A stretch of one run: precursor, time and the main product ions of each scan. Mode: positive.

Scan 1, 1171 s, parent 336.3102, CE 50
176.531:100 161.107:84 59.555:82 66.421:81 269.368:78 66.618:77 84.590:70

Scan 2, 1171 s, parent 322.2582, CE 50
147.641:100 74.083:77 76.578:77 60.668:75 315.819:73 140.615:72 116.574:67

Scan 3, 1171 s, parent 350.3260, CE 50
54.026:100 150.173:90 59.066:88 265.914:87 173.033:85 75.882:85 239.089:84 178.922:82 112.879:82 235.252:81 183.827:80 56.046:80 127.050:79 321.161:79 267.837:78 244.988:75 285.298:75 215.040:75 77.952:74 197.822:74 208.097:72 346.074:71 242.948:69 241.049:68 96.867:68 299.922:67 85.991:67 158.193:65

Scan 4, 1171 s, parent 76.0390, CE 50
76.039:100 47.799:53 68.036:52

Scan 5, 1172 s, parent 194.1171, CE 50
135.043:100 194.118:82 58.065:45 45.937:19

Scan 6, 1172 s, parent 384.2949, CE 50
173.647:100 59.049:98 88.507:86 65.221:85 74.862:77

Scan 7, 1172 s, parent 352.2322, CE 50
125.709:100 247.293:86 109.188:82 214.068:81 150.568:80 50.070:79 95.274:78

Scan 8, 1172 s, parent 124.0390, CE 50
124.039:100 124.059:32 124.076:28 124.087:19

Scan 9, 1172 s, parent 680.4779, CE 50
143.660:100 412.099:99 91.538:98 84.122:94 73.419:93 79.720:89 207.665:84 140.593:83

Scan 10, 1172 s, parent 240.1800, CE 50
144.588:100 89.060:98 186.432:92 149.731:90

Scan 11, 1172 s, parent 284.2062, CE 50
58.013:100 246.001:94 159.327:90 131.126:85 164.661:83 95.164:79

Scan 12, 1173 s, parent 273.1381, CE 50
180.081:100 167.073:86 273.137:55 63.886:46 120.031:31

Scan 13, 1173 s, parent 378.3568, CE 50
69.990:100 61.951:88 131.052:87 75.019:83

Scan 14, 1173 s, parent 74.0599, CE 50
46.065:100

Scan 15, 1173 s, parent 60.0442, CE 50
60.044:100 43.018:35 42.034:1

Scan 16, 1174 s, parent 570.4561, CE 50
89.060:100 66.077:71 277.979:67 436.673:62 428.954:62

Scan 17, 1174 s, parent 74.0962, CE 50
74.096:100 46.065:10

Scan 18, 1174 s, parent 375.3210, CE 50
234.209:100 87.896:90 155.108:90 117.893:84 96.946:82 56.948:80

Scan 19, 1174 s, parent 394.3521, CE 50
51.828:100 253.529:87 51.814:81 82.317:81

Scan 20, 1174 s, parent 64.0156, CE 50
50.919:100 62.474:91

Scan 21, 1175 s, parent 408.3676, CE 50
375.610:100 115.968:93 146.252:85 67.251:82 53.677:79 135.074:77 147.202:76

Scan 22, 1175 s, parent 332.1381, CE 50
91.054:100 58.065:39 240.268:24

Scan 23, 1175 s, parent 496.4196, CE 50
89.060:100 75.607:90 75.662:90 54.453:85

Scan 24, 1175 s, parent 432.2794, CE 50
80.332:100 75.895:86 73.029:79 84.496:79

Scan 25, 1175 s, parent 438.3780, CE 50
89.059:100 148.908:40 343.982:39 357.662:39 205.768:37 57.938:36

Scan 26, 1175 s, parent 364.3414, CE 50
69.482:100 277.407:85 202.219:83 58.117:81 165.455:75 73.012:75

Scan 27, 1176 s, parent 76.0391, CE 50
76.039:100 52.591:57

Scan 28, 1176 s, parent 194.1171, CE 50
135.044:100 194.118:54 58.065:22 107.049:18 93.934:15

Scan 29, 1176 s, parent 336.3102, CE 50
101.972:100 307.798:96 70.955:91 198.824:86

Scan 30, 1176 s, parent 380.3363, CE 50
50.584:100 85.477:95 114.930:94 106.045:94 60.497:93 53.695:88 142.589:82

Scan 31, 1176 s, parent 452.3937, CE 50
89.060:100 64.943:52 226.804:47 57.082:46

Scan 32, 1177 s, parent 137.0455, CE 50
137.046:100 134.588:13 95.368:13 44.261:12 60.508:11 41.569:11 79.719:10

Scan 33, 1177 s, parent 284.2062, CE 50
275.194:100 68.161:99 158.602:92 142.327:86 179.726:83 101.112:83 208.064:83

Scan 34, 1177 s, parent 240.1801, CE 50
79.063:100 77.388:97 214.583:87 78.163:85

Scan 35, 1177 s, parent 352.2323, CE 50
58.098:100 339.566:100 52.208:97 66.931:92 55.138:86 74.100:85 327.386:84

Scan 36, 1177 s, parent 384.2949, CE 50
242.573:100 59.049:99 88.559:96 84.367:95 240.254:90 112.743:81

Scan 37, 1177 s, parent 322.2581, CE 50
63.141:100 58.788:92 132.441:86 72.592:86 66.872:79 83.543:79 66.955:76 56.011:75

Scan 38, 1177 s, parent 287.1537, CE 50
177.068:100 180.081:63 97.005:60 81.070:32 196.887:19 56.941:15

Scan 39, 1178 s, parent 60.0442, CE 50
60.044:100 43.018:36 42.034:1

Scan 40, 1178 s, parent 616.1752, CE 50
616.177:100 498.148:96 557.161:88 497.143:63 276.023:21 547.077:19 256.005:19 400.096:17

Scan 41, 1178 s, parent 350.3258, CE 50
228.423:100 194.879:64 138.396:62 56.071:60 136.305:58 56.631:55 68.504:54

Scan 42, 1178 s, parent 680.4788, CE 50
104.733:100 431.647:94 421.522:91 130.489:91 116.718:87 327.081:84 609.332:84 74.143:80 256.261:76

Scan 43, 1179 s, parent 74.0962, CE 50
74.096:100 46.065:10

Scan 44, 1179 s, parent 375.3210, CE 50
96.781:100 296.121:96 82.502:94 50.376:90 116.779:88 57.842:87 86.578:86

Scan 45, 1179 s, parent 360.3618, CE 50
91.054:100 360.366:65 58.065:35 285.177:26 79.090:26

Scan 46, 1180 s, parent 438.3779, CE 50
89.060:100 279.959:50 273.325:42 177.986:41

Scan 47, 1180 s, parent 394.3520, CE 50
323.257:100 141.826:93 89.060:92 97.909:81

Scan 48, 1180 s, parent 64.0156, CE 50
42.663:100 50.478:97 42.732:93 42.725:93 50.196:88 43.719:87

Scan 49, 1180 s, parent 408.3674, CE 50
228.434:100 77.158:91 130.321:88 65.240:85 208.978:84 239.687:84 69.573:83 103.763:67 72.086:65

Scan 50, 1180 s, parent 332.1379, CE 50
91.054:100 58.065:38 240.268:23

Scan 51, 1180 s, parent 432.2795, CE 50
53.828:100 280.850:88 116.784:86 112.656:85 50.260:80

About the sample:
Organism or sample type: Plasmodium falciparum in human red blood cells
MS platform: Thermo Orbitrap Exploris 240
Material: red blood cells
Time: 8 h
Health: infected
Treatment: vehicle (DMSO)
Strain: PfD7-GFP
Sample: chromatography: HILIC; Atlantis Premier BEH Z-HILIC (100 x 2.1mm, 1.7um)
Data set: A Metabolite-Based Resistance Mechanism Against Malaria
